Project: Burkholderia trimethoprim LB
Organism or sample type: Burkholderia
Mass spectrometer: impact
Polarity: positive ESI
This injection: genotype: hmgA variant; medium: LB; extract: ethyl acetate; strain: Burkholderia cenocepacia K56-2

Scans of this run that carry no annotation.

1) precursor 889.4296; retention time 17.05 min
181.0856 (15); 232.0972 (5); 300.0298 (7); 363.0397 (10); 531.1185 (32); 532.1190 (7); 889.4261 (100)

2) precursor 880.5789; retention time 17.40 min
212.1996 (5); 283.1212 (8); 326.1745 (8); 356.1750 (18); 370.1921 (9); 425.2302 (5); 439.2463 (5); 537.3113 (6); 625.3842 (8); 694.4400 (14); 880.5793 (100)

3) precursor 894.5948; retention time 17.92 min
212.2009 (3); 240.2329 (2); 283.1198 (6); 326.1755 (5); 356.1742 (19); 384.2056 (6); 425.2317 (7); 443.2427 (5); 611.3704 (4); 639.3992 (8); 680.4258 (6); 708.4585 (10); 709.4598 (3); 821.5413 (5); 894.5938 (100)

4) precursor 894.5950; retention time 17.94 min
212.2016 (3); 234.1834 (3); 240.2322 (1); 283.1210 (4); 311.1523 (2); 326.1758 (5); 338.1638 (1); 354.2080 (3); 356.1740 (23); 357.1763 (3); 384.2051 (8); 385.2082 (1); 425.2314 (7); 426.2353 (2); 443.2422 (4); 453.2628 (3); 471.2770 (2); 611.3688 (4); 612.3740 (2); 621.3928 (1); 639.4000 (7); 640.4026 (3); 680.4267 (6); 708.4568 (12); 709.4612 (3); 821.5431 (5); 822.5490 (3); 894.5945 (100)

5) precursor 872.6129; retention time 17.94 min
212.2005 (16); 213.2052 (3); 240.2324 (10); 241.2354 (2); 272.1799 (2); 290.1916 (2); 316.1811 (98); 317.1842 (15); 334.1919 (27); 335.1948 (3); 344.2125 (42); 345.2156 (8); 360.1834 (3); 362.2234 (16); 363.2257 (3); 385.2386 (7); 403.2510 (7); 413.2714 (3); 431.2820 (3); 571.3762 (52); 572.3786 (16); 573.3811 (2); 599.4066 (100); 600.4102 (30); 601.4138 (6)

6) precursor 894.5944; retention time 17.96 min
212.2010 (5); 234.1824 (4); 240.2323 (3); 283.1210 (7); 311.1522 (4); 326.1756 (9); 338.1638 (2); 354.2074 (4); 356.1743 (30); 357.1772 (4); 384.2056 (13); 385.2081 (2); 425.2331 (11); 426.2352 (2); 443.2424 (6); 453.2648 (5); 471.2759 (2); 611.3687 (6); 621.3891 (3); 639.3999 (10); 640.4019 (4); 680.4285 (7); 681.4294 (3); 708.4566 (13); 709.4622 (4); 821.5419 (5); 822.5452 (2); 894.5939 (100)

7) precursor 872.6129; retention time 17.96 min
212.2010 (16); 213.2037 (2); 240.2324 (10); 272.1803 (2); 290.1909 (2); 316.1812 (100); 317.1842 (14); 334.1919 (26); 335.1950 (4); 344.2126 (42); 345.2154 (6); 360.1814 (3); 362.2233 (13); 363.2267 (2); 385.2383 (6); 403.2501 (6); 413.2706 (3); 431.2812 (3); 571.3755 (48); 572.3791 (14); 573.3805 (2); 599.4069 (85); 600.4106 (27); 601.4144 (5)

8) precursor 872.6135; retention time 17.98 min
212.2011 (13); 213.2051 (2); 240.2336 (10); 272.1809 (4); 290.1910 (3); 316.1814 (100); 317.1852 (15); 334.1923 (25); 335.1942 (3); 344.2126 (36); 345.2160 (5); 360.1829 (4); 362.2242 (16); 363.2259 (3); 385.2396 (5); 403.2505 (8); 413.2694 (3); 431.2837 (4); 571.3754 (47); 572.3788 (14); 599.4069 (89); 600.4100 (26); 601.4138 (4)

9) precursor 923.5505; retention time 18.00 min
234.1844 (5); 250.1790 (8); 336.1106 (10); 337.1202 (12); 338.1248 (8); 365.1496 (4); 368.1248 (6); 920.5401 (15); 921.5443 (20); 923.5478 (100)

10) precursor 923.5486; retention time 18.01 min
198.9898 (5); 234.1836 (7); 248.1625 (6); 265.1903 (6); 336.1119 (11); 337.1200 (10); 338.1258 (11); 364.1432 (6); 920.5397 (24); 921.5442 (26); 923.5499 (100)

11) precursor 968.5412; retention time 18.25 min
222.0964 (5); 261.0071 (100); 262.0091 (15); 263.0051 (8); 708.5434 (16); 968.5413 (50)

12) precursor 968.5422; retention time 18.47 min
180.0853 (5); 227.0200 (6); 261.0072 (100); 262.0093 (12); 263.0028 (12); 708.5419 (19); 709.5414 (8); 968.5390 (54)

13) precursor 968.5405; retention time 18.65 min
227.0180 (5); 261.0073 (100); 262.0108 (16); 263.0036 (7); 708.5411 (22); 709.5432 (10); 968.5423 (51)

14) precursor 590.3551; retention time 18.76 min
73.0526 (3); 86.0603 (6); 100.0755 (4); 114.0908 (5); 127.1118 (3); 157.1459 (33); 158.1522 (4); 189.1360 (5); 201.1603 (3); 227.2117 (15); 244.2143 (100); 245.2188 (17); 274.2131 (8); 504.2280 (5); 505.2262 (4)

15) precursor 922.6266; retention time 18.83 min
356.1751 (8); 384.2033 (14); 639.3979 (8); 667.4282 (5); 708.4563 (11); 922.6249 (100)

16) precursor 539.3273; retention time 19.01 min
441.2159 (20); 442.2194 (6); 497.2801 (36); 498.2788 (8); 539.3253 (100)

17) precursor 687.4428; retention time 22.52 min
684.5864 (2); 685.4352 (100); 687.4417 (15)

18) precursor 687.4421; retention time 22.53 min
685.4350 (100); 687.4420 (16)

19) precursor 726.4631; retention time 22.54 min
413.2769 (4); 685.4355 (100); 686.4379 (48); 687.4420 (11)

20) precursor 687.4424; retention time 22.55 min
685.4354 (100); 687.4423 (16)

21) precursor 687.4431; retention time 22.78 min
549.4870 (3); 685.4349 (100); 687.4424 (17)

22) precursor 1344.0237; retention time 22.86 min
115.0869 (4); 351.3007 (8); 369.3098 (9); 607.3900 (7); 663.4518 (18); 664.4606 (7); 680.4791 (6); 681.5765 (100); 682.5801 (40); 683.5848 (7); 685.4352 (19); 686.4391 (3); 1344.0179 (8)

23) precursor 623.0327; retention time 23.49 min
331.9525 (27); 393.9700 (38); 455.9904 (35); 477.9876 (58); 540.0068 (97); 558.0179 (40); 623.0311 (100)

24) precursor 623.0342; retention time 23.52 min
415.9725 (38); 477.9885 (31); 540.0038 (80); 623.0302 (100)

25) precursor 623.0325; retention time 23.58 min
393.9710 (34); 455.9897 (30); 477.9915 (43); 540.0049 (61); 623.0311 (100)

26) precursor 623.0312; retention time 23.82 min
393.9703 (32); 455.9891 (34); 477.9877 (40); 540.0082 (67); 623.0344 (100)
